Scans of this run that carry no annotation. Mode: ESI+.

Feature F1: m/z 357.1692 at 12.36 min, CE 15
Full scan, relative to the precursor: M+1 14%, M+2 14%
strong (>30%): 179.0346 310.1590 325.1674 351.2831
medium (5-30%): 50.9747 86.0316 108.0986 137.8938 162.8738 176.8459 181.8407 218.9204 256.9716 264.7330 308.8813 312.2375 343.0938 346.0127

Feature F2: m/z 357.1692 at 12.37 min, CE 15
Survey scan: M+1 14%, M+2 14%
strong (>30%): 245.8812
medium (5-30%): 65.9250 157.9761 219.1476 255.0704 280.2623 320.8504 335.8554 338.2133 339.2079

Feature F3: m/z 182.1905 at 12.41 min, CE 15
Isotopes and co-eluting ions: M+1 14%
strong (>30%): 68.9149 100.1121 118.9979 134.9942 161.9395 162.0775 167.0158 182.1919
medium (5-30%): 99.9591

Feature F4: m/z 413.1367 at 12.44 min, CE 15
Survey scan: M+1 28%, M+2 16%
strong (>30%): 332.2604 404.9634
medium (5-30%): 56.9397 69.0584 137.9451 167.8868 179.0338 224.2690 257.8645 259.0919 281.2094 294.1095 304.1983 304.3021 352.7928 370.1033 375.1218 398.3440

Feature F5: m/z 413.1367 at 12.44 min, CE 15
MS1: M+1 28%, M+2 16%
strong (>30%): 331.3015
medium (5-30%): 63.8917 73.8933 98.8781 209.1281 215.0802 222.9330 243.0788 292.3177 361.2982 363.4066 383.9565 388.1053

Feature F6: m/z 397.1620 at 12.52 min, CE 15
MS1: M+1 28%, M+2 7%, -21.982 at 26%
strong (>30%): 230.2628 389.1711 397.1637
medium (5-30%): 87.0588 112.8751 163.8402 185.0338 209.8718 264.8709 275.0553 282.7083 323.6677 324.0645 329.6955 330.9610 341.2681 373.4309 381.7264

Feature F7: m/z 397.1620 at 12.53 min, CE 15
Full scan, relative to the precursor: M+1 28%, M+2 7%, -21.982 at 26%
strong (>30%): 174.1015 272.2887 309.8323 372.1644 397.1612
medium (5-30%): 82.0565 100.8919 121.0130 145.0324 187.0248 210.9875 239.0712 302.2809 303.9189 350.3238 361.7734 365.2419 371.1857

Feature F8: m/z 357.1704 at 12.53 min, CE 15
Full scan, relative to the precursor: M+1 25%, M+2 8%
strong (>30%): 61.8966 98.0624 100.8636 104.9823 107.0828 115.0147 135.9297 184.2005 186.1128 250.7624 265.8275 303.0227 307.1228 309.8347 314.0953 317.0156 339.2121 346.6876

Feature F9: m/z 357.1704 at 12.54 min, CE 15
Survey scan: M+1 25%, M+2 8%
strong (>30%): 88.9393 108.8473 109.1009 145.0749 179.0315 212.0622 215.0320 232.7736 237.0750 239.7821 249.0980 260.2001 261.2369 291.0417

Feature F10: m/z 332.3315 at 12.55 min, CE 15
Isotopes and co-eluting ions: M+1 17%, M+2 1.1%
strong (>30%): 240.2705 332.3358
medium (5-30%): 84.8955 91.0540 99.1324 105.1208 108.0438 116.0233 129.8530 180.8588 183.8174 192.9789 195.2293 212.9715 228.0378 250.0103 286.0253 298.9651

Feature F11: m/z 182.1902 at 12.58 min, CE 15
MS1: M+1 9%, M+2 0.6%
strong (>30%): 51.0528 58.8873 66.0028 126.1562 134.9936 148.9249 167.0839 179.1163 182.1916
medium (5-30%): 81.9985 90.8889 107.9075 112.1176 122.0068 133.0248 153.0014 155.0342 158.0625

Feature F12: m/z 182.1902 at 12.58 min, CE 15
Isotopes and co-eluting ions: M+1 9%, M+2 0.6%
strong (>30%): 182.1908
medium (5-30%): 55.0014 150.9566

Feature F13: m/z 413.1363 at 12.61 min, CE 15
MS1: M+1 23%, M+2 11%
strong (>30%): 336.9310
medium (5-30%): 50.0573 67.9117 91.0050 95.0102 95.0773 163.9496 225.8168 244.3042 269.3163 299.0407 299.1276 315.8291 350.3188 360.0957 360.1224 382.7667 409.3366

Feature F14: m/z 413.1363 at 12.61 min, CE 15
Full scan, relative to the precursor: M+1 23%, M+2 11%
strong (>30%): 51.0777 55.9967 74.0897 171.8023 257.9433 311.0800 342.8324 368.4192 382.6966

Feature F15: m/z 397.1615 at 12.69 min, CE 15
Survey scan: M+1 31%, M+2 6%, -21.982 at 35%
strong (>30%): 73.0142 119.0218 141.8339 144.1825 269.0893 397.1613
medium (5-30%): 52.9312 128.9704 139.1029 142.1819 160.0709 179.0396 207.0626 236.1731 241.8903 312.2953 326.0860 332.1236

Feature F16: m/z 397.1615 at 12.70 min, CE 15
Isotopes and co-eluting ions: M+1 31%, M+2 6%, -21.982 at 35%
strong (>30%): 397.1575 397.1649
medium (5-30%): 120.0304 150.1637 179.0362 181.8723 182.0031 193.0525 195.0260 195.0615 214.0428 290.9812 324.0547 330.9315 362.1691 363.3105 368.1759 379.3154

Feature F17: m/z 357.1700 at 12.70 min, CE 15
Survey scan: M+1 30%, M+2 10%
strong (>30%): 71.0038 228.1029 287.7662 327.2208
medium (5-30%): 90.0210 136.0622 164.1084 167.0440 167.8169 194.0706 253.9492 256.0628 266.7667 267.1745 284.0623 315.3618 323.2015 327.7348

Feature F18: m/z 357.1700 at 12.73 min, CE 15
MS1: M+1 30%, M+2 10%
strong (>30%): 213.0421 265.1244 278.8842
medium (5-30%): 75.0248 195.0320 196.0302 280.8720 301.3534 338.2139

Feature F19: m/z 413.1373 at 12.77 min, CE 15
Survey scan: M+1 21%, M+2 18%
strong (>30%): 52.9702 119.0876 148.1858 163.1889 193.1218 223.0945 247.9592 250.9031 259.1559 287.1812 298.3192 352.6826 378.3902 397.1593 407.2962
medium (5-30%): 139.1748 184.8209 383.9800

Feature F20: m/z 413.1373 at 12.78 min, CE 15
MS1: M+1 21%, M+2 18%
strong (>30%): 308.3810
medium (5-30%): 207.2385 287.2463 328.9439 335.2316 395.1024 407.4286

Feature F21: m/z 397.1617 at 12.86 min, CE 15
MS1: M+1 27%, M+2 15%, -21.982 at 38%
strong (>30%): 111.9728 179.0350 242.1735 268.1803 309.7780 315.0010 328.9854 338.8460 342.3507 373.7154 397.1599
medium (5-30%): 339.1571 356.0575 371.9338

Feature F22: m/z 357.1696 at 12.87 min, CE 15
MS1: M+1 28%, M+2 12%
strong (>30%): 98.0843 112.9835 118.0204 120.0075 158.0910 192.1768 202.9107 210.7563 232.0885 240.2283 252.7553 331.6743 347.1778 347.9869 348.2620
medium (5-30%): 145.0895 229.7906 278.9030

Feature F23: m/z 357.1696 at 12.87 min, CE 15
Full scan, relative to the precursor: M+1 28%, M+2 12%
strong (>30%): 267.0594 282.1941
medium (5-30%): 88.0196 118.9988 179.0263 180.0357 193.0669 194.9605 196.0278 252.2690 264.1837 273.7201 279.2535

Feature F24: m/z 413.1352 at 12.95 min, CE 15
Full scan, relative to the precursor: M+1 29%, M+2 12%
strong (>30%): 56.0560 124.1246 133.1003 177.9336 202.8109 209.2386 298.6824 302.2999 310.3866 356.8392 394.2276
medium (5-30%): 211.1207 232.8739 316.8892 324.3873 326.1519 373.9438 394.6600

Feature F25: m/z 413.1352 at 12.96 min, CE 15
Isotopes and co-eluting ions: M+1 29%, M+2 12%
strong (>30%): 194.7972
medium (5-30%): 140.1780 200.1394 313.1000 316.8385 320.2250 391.0534 398.1726 399.2593 408.0414
weak (<5%): 179.0636 181.8530 194.1528 276.1543 341.9417 369.0488 372.9834 397.1774

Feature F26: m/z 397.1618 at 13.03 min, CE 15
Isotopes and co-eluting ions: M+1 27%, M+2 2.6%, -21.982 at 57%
strong (>30%): 196.0384 235.7684 262.8766 397.1620
medium (5-30%): 69.9262 69.9838 170.8865 179.0331 183.0070 195.0309 240.8479 247.9894 280.8044 313.9227 317.7337 348.6899 361.3095 392.0787

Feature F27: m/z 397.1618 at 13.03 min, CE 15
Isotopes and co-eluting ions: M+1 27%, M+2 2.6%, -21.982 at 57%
strong (>30%): 221.0782 388.0699 397.1676
medium (5-30%): 68.0486 88.0066 91.0922 121.0482 179.0322 193.0490 199.0418 236.8661 253.2989 347.2617 351.8995 355.8398 371.1429 375.0559

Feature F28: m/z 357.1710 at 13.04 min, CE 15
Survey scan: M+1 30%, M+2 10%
strong (>30%): 53.9731 61.9088 77.0475 113.9659 122.9532 142.0307 142.1245 163.0629 176.8187 237.1624 243.1756 264.1611 269.7055 279.1918 280.3402 311.3799 313.7378 324.1924

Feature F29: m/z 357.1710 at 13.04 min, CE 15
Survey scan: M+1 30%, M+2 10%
strong (>30%): 117.8886 151.0221 179.0333 193.0155 196.9509 197.0460 239.2631 298.1524 321.1910 338.2827 342.2499

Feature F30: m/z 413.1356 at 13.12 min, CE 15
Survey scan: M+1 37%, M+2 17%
strong (>30%): 240.2391
medium (5-30%): 54.9407 64.9495 120.9361 130.9911 142.0191 247.1892 249.9005 299.8955 305.9264 307.1902 326.1493 334.1951 349.0683 366.1115 387.9907 394.9920 406.6568

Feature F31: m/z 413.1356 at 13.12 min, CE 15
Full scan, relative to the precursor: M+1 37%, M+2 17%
strong (>30%): 83.0210 131.1021 174.1714
medium (5-30%): 387.3150

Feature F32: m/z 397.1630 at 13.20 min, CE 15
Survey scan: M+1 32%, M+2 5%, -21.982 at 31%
strong (>30%): 117.9673 120.8386 121.0135 155.0311 179.0314 195.0643 217.0589 343.7112 357.3435 397.1639
medium (5-30%): 128.0242 130.9712 158.1163 263.2502 292.8054 305.1794 349.3828 369.8467

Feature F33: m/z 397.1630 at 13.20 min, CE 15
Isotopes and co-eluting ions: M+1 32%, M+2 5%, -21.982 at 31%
strong (>30%): 83.0429 126.1146 138.9530 147.0610 178.0016 179.0319 179.0392 183.0323 195.0308 197.0441 219.0671 330.0964 397.1641
medium (5-30%): 91.0191 143.8477 163.0011 314.6994 339.3409

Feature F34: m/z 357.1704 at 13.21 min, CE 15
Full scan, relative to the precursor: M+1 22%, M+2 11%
strong (>30%): 149.0437 178.9577 179.0351 189.0944 257.2120 305.8811 307.1880
medium (5-30%): 70.9419 108.8748 119.0161 195.0287 214.9841 225.8040 236.7418 264.1925 269.1831 271.9750 354.3868

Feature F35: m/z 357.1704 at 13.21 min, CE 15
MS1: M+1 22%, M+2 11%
strong (>30%): 140.0298 159.0501 179.0343 193.0071 203.2156 218.1881 256.8680 291.9933 324.8589
medium (5-30%): 75.0986 78.9856 107.0751 186.0401 197.0302 253.0142 304.6874

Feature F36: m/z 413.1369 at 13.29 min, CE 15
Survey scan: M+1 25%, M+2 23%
strong (>30%): 146.9937 308.1346 340.9341
medium (5-30%): 71.8831 72.0976 94.8558 129.0801 207.8057 251.9139 289.8266 291.1787 296.8902 315.2764 352.0710 357.2182 383.1854 392.9413 401.9987

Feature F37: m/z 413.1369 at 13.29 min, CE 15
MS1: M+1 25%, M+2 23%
strong (>30%): 262.1251
medium (5-30%): 52.9868 118.9990 298.8668 363.0474 390.8960
weak (<5%): 396.6941

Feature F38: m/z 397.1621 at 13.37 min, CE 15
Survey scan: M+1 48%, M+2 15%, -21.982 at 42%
strong (>30%): 79.1073 179.0376 271.2277 305.7899 379.1668 397.1614
medium (5-30%): 97.9305 155.8516 156.8273 184.9754 198.0302 205.1859 212.8548 231.7582 240.1784 298.8668 334.3748 370.7578

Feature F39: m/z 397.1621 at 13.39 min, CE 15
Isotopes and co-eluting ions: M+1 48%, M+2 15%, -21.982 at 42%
strong (>30%): 397.1628
medium (5-30%): 118.9982 121.0136 145.0474 153.0005 179.0289 179.0431 180.0387 181.0157 195.0302 197.0414 202.0943 237.0433 240.2486 302.2793

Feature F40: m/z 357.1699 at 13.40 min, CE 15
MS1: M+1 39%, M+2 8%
strong (>30%): 66.9972 75.0264 78.0958 117.9455 133.8786 145.0144 191.1456 196.0327 197.9751 200.9135 237.1185 265.1167 306.2268 316.8967 328.6773 330.9338 343.3148 352.1089

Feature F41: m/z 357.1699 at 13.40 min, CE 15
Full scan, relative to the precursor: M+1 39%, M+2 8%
strong (>30%): 70.9270 168.0346 180.0330 263.8243 326.8549 338.0277
medium (5-30%): 65.0387 195.0573 225.1488 257.2282 283.0446

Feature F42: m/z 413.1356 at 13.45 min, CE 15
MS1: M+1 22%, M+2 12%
strong (>30%): 235.8993
medium (5-30%): 60.0375 75.0104 117.0978 138.1278 138.8630 150.1430 171.8095 248.8476 259.1662 299.8575 312.9717 313.9559 354.2119 360.1183 382.2009 398.8307 402.8535

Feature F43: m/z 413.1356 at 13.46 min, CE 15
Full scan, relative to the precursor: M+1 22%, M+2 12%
strong (>30%): 96.9124
medium (5-30%): 158.8808 173.9583 195.0309 214.2154 269.9244 316.2022 339.9009 379.9393

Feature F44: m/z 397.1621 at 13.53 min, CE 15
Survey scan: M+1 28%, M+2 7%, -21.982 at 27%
strong (>30%): 119.9981 255.3052 397.1573
medium (5-30%): 101.0348 113.9146 159.0604 171.1054 179.0359 191.0328 218.9824 220.7502 233.9628 290.1354 307.2571 314.6947 326.4019 355.2489 388.3392

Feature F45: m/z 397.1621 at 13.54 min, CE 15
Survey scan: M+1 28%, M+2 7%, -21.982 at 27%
strong (>30%): 169.9731 179.0353 195.0282 255.0643 279.1512 364.8690 388.4384 397.1627
medium (5-30%): 122.9921 196.0475 213.8265 237.0378

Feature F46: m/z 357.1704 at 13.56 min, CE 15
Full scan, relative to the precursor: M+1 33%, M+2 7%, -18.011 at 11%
strong (>30%): 110.1073 147.1431 290.1038 300.0383
medium (5-30%): 97.0688 118.9970 124.9100 186.0501 191.7867 197.0966 208.8664 209.9758 221.0242 256.2418 273.2236 286.3358 288.7965 340.2327

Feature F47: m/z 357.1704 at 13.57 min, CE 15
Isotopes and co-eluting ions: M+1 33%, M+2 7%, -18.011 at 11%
strong (>30%): 58.0046 98.1237 101.1153 118.9994 139.9752 146.0393 179.0379 179.0785 180.0329 261.2834 282.7525 284.8660 286.2277 321.2507

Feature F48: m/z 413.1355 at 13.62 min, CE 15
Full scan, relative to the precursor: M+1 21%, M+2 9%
strong (>30%): 140.0123 299.1381 321.6858 336.7645 366.0292 388.2306 402.7619
medium (5-30%): 149.9147 190.0547 250.9883 280.1537 282.0415 331.3260 339.7878 343.9261 380.4239 381.1044 401.1176

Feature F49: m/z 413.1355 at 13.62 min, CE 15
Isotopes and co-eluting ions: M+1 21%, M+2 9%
strong (>30%): 65.7393 154.3144 249.4243 323.2546 326.5269 379.0409 411.4867

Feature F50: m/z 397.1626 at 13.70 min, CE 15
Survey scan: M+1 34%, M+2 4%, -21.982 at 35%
strong (>30%): 321.8167 397.1616
medium (5-30%): 51.0017 54.0106 97.9276 147.0842 153.0049 171.0867 179.0361 230.1931 270.1759 323.3293 325.3603 341.7002 349.0652 349.2266 359.9980 385.1069

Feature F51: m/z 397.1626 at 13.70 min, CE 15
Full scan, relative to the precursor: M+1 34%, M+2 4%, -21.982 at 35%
strong (>30%): 241.1132 397.1588
medium (5-30%): 97.0319 132.1183 155.1212 179.0359 184.0285 191.0619 195.0307 221.0816 237.0792 284.8865 285.0115 300.0027 358.1726 382.0616 387.2762

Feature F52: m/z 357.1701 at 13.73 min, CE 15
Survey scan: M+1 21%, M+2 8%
strong (>30%): 142.8404 144.8543
medium (5-30%): 100.1011 100.9503 105.8447 179.0343 190.8717 192.1087 195.0247 268.2716 284.1485 287.7020 293.1537 306.3680 340.9980 353.3800
weak (<5%): 167.9501 203.7675

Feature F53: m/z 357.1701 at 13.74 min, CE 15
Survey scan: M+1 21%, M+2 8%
strong (>30%): 250.9259
medium (5-30%): 58.0562 121.0117 137.0788 179.0371 192.1110 195.0331 242.8135 350.0243
weak (<5%): 138.8385 250.9487 256.0679

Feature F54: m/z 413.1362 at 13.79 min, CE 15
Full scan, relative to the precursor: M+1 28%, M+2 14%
strong (>30%): 250.8015 268.2788 347.9636
medium (5-30%): 74.9131 98.0808 120.0021 145.8120 149.9499 192.1903 220.0745 247.2189 270.2656 312.8557 317.9167 346.6997 359.4362 382.1733 408.1622

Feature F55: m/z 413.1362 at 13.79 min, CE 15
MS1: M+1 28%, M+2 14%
strong (>30%): 274.9589
medium (5-30%): 166.8484 207.8998 235.0335 251.0213 263.0381 333.6638 338.1139 356.2250 379.7345 381.3592 386.8605 413.1348

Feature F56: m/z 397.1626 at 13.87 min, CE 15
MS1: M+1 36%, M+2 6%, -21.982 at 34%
strong (>30%): 397.1588
medium (5-30%): 112.9876 119.0896 134.9936 138.1381 166.1011 179.0351 187.1487 195.0266 219.0647 221.0827 235.0611 256.0753 290.9400 372.9664 380.0477 381.0561
weak (<5%): 334.8365

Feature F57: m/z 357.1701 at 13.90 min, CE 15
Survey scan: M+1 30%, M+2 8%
strong (>30%): 323.8373
medium (5-30%): 58.0833 84.0846 131.1563 171.0453 198.8987 212.0744 215.2148 217.7579 237.0748 238.2911 244.8847 255.0676 311.3212 314.8207 318.3847 335.0705 339.2155

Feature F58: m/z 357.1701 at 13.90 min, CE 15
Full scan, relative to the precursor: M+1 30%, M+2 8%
strong (>30%): 170.8512
medium (5-30%): 118.9994 142.9173 146.0775 195.0254 195.0302 212.2248 240.2350 261.2800 268.3069 332.0719 339.1992 340.2222

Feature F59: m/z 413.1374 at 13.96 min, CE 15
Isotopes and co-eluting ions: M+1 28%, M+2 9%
strong (>30%): 238.7334 252.9694 331.6626 395.8156
medium (5-30%): 80.0032 136.0367 143.0590 185.0850 196.1304 243.8626 261.8761 302.6764 306.3277 356.1592 358.1221 358.9538 390.8974 392.7315

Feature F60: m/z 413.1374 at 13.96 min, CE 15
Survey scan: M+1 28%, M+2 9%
strong (>30%): 392.7490
medium (5-30%): 84.0636 106.8635 158.1026 168.8941 174.9551 221.0851 223.8018 293.0338 312.0559 324.9030 341.3856 376.8366 387.7772 394.1536 394.8048 397.1680 399.6661

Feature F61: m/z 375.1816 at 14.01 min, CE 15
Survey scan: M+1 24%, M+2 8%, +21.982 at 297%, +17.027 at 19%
strong (>30%): 118.9976 179.0341 195.0300
medium (5-30%): 77.0231 91.0535 119.9984 121.0122 131.0299 137.0097 177.0207 180.0359 181.0311 196.0289 221.0798 223.0817 235.0612 255.0648 270.8552

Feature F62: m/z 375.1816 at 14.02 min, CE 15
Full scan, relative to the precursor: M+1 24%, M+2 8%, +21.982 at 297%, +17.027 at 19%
strong (>30%): 118.9987 179.0347 195.0294 197.0442
medium (5-30%): 75.0272 121.0134 122.9341 135.0641 180.0367 193.0519 196.0275 196.0337 232.0536 239.0930 255.0648 280.9147 339.1636 351.0817

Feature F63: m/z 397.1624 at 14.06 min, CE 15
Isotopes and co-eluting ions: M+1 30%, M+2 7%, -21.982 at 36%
strong (>30%): 290.0116 397.1640
medium (5-30%): 59.0652 131.8971 138.0415 150.8859 195.0289 221.0836 232.2497 252.0842 256.0639 298.1266 307.9682 319.7957 325.9135 338.2866 350.8241 374.3562

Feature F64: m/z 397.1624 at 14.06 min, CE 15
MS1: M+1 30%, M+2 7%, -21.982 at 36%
strong (>30%): 75.0270 142.1270 182.0399 237.0579 363.8541 397.1587
medium (5-30%): 134.9937 159.0631 179.0338 230.0852 268.7470 302.0300 355.3148 367.8670 385.6562 390.4083 393.3062

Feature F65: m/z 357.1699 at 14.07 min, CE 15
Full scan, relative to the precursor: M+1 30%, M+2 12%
strong (>30%): 59.9216 142.9281 167.9507 172.0220 179.0324 226.7906 255.0606 256.0682 294.3680 299.6909 309.3702 333.3761 343.8358 344.9346 350.8686
medium (5-30%): 229.9245 317.7766 339.2189

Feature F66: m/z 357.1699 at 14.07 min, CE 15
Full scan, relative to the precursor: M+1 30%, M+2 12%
strong (>30%): 118.9994 195.0284 195.0462 219.0665 263.0173 268.3001 288.1922 308.2180 330.2948 338.2264 339.2170
medium (5-30%): 179.0358 255.0668 277.0402 309.7891

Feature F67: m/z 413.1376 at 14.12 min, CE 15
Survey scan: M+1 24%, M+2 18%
strong (>30%): 50.9170 120.1148 133.0778 137.8861 179.0168 182.9921 209.0923 210.9401 220.8102 270.1756 286.0487 295.1275 305.1517 339.9933 359.8345 364.9336 381.0279 391.8574

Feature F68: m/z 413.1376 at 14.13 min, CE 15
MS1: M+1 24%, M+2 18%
strong (>30%): 65.9711 192.1408 201.1236 211.7514 219.1843 257.8693 324.1923 336.1884 337.9572 354.4127 360.2357 367.3625 383.1581 394.2852 398.2820

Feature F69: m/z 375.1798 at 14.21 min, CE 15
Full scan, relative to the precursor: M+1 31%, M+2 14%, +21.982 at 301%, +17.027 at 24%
strong (>30%): 179.0343 195.0284
medium (5-30%): 75.0260 118.9974 119.0015 119.9993 121.0140 122.0103 137.0074 180.0339 181.0349 187.9779 193.0506 196.0304 197.0452 217.8101 237.0774 298.1140

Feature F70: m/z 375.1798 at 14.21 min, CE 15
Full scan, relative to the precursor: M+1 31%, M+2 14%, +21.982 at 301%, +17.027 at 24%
strong (>30%): 118.9984 179.0341 195.0285 197.0446
medium (5-30%): 75.0280 102.0004 119.0847 119.9976 121.0139 137.0078 139.0071 180.0350 196.0280 198.0451 221.0789 237.0754 237.0806 277.0719

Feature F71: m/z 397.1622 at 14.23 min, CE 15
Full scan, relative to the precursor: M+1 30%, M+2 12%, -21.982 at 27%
strong (>30%): 397.1645
medium (5-30%): 76.9876 86.8825 123.8714 176.0043 179.0320 179.0368 195.8130 221.0928 240.2280 258.1555 288.1989 307.3560 323.9504 338.6718 349.1498 379.9753 386.3648

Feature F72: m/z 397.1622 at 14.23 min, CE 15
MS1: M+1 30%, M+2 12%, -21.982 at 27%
strong (>30%): 397.1619
medium (5-30%): 118.9991 119.9999 179.0339 180.0329 198.0212 210.8550 219.9212 239.1231 255.0677 343.1603 385.2855

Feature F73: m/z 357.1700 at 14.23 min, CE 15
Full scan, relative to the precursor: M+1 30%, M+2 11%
strong (>30%): 131.1763 181.0313 195.0277 195.0613 214.1802 321.9276 323.9445 331.0714
medium (5-30%): 88.9447 97.9410 153.9807 159.0611 176.2292 184.9606 277.0590 342.3109 347.1343 352.4081

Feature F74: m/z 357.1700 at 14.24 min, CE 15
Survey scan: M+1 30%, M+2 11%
strong (>30%): 202.8387 260.7396
medium (5-30%): 54.9374 87.9196 131.0533 139.0071 173.0312 196.0243 253.0883 306.7601 328.2087 346.1219 346.7106

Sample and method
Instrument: Waters SYNAPT G2-S
